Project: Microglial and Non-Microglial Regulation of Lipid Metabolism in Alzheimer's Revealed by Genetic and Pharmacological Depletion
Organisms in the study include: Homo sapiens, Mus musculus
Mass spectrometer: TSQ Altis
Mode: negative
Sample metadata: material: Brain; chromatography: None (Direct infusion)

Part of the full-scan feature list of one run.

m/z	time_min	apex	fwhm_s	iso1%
887.4	0.05	4.9e4	3	-
989.2	0.07	2.9e4	6	-
633.4	0.08	1.8e4	6	-
650.9	0.09	3.1e4	5	-
959.3	0.11	7.1e4	2	-
748.8	0.11	6.8e4	3	-
650.4	0.11	5.7e4	7	-
977.7	0.11	4.9e4	13	-
626.5	0.11	4.4e4	13	-
635.5	0.11	4.0e4	6	-
944.7	0.12	7.8e4	14	55
999.0	0.12	7.7e4	6	-
715.5	0.12	7.5e4	14	-
942.8	0.12	7.3e4	4	83
934.4	0.12	7.1e4	17	-
919.3	0.12	7.0e4	10	-
917.5	0.12	7.0e4	4	-
937.6	0.12	6.9e4	6	-
992.5	0.12	6.6e4	6	-
900.2	0.12	6.0e4	7	-
995.2	0.12	5.5e4	11	-
958.3	0.12	5.3e4	8	-
975.3	0.12	5.3e4	8	-
929.4	0.12	5.2e4	10	-
996.6	0.12	4.8e4	12	-
955.9	0.12	4.5e4	11	-
608.2	0.12	4.2e4	10	-
973.9	0.12	4.1e4	4	-
648.0	0.12	4.1e4	7	-
693.1	0.13	1.6e5	3	-
711.4	0.13	1.4e5	14	-
658.6	0.13	1.1e5	23	-
783.4	0.13	9.7e4	38	-
674.6	0.13	9.0e4	10	-
615.9	0.13	8.4e4	6	-
825.6	0.13	8.2e4	8	-
892.7	0.13	8.1e4	5	-
737.8	0.13	7.9e4	10	-
654.7	0.13	7.9e4	18	-
759.7	0.13	7.2e4	7	-
881.4	0.13	7.2e4	26	-
682.4	0.13	7.2e4	6	-
903.4	0.13	7.1e4	11	86
924.7	0.13	7.1e4	10	-
895.4	0.13	7.0e4	11	-
966.3	0.13	7.0e4	6	-
873.3	0.13	6.9e4	7	-
648.6	0.13	6.7e4	11	-
757.8	0.13	6.6e4	15	-
642.7	0.13	6.5e4	19	-
704.6	0.13	6.4e4	8	-
930.3	0.13	5.9e4	16	80
967.0	0.13	5.7e4	14	-
936.2	0.13	5.6e4	9	84
627.4	0.13	5.5e4	7	-
982.0	0.13	5.4e4	4	-
828.2	0.13	5.4e4	6	-
932.6	0.13	5.4e4	10	92
926.4	0.13	5.4e4	10	-
939.5	0.13	5.3e4	14	-
605.5	0.13	5.2e4	6	-
994.0	0.13	5.1e4	6	66
921.5	0.13	5.1e4	12	-
929.1	0.13	4.9e4	7	-
691.5	0.13	4.8e4	9	-
911.4	0.13	4.6e4	15	-
637.6	0.13	4.1e4	13	-
735.0	0.13	3.6e4	10	-
985.1	0.13	2.3e4	7	-
600.4	0.15	1.3e5	11	-
814.5	0.15	9.6e4	10	-
694.7	0.15	9.4e4	13	-
852.9	0.15	8.4e4	7	-
665.0	0.15	8.2e4	17	-
602.9	0.15	8.1e4	7	-
632.9	0.15	8.0e4	23	-
618.9	0.15	7.8e4	11	-
784.8	0.15	7.6e4	5	-
732.3	0.15	7.6e4	13	-
866.2	0.15	7.5e4	10	-
898.5	0.15	7.4e4	8	-
799.7	0.15	7.4e4	16	-
757.5	0.15	7.3e4	29	-
622.8	0.15	7.0e4	5	-
857.0	0.15	7.0e4	5	-
651.5	0.15	6.9e4	7	-
653.1	0.15	6.9e4	5	-
675.4	0.15	6.7e4	6	-
635.0	0.15	6.7e4	18	-
982.6	0.15	6.4e4	13	94
927.6	0.15	6.3e4	9	92
733.0	0.15	6.2e4	6	-
670.7	0.15	6.0e4	3	-
622.0	0.15	6.0e4	10	-
976.2	0.15	5.7e4	6	-
916.8	0.15	5.6e4	10	-
930.7	0.15	5.6e4	6	76
960.5	0.15	5.5e4	7	-
976.7	0.15	5.4e4	15	-
897.4	0.15	5.3e4	10	-
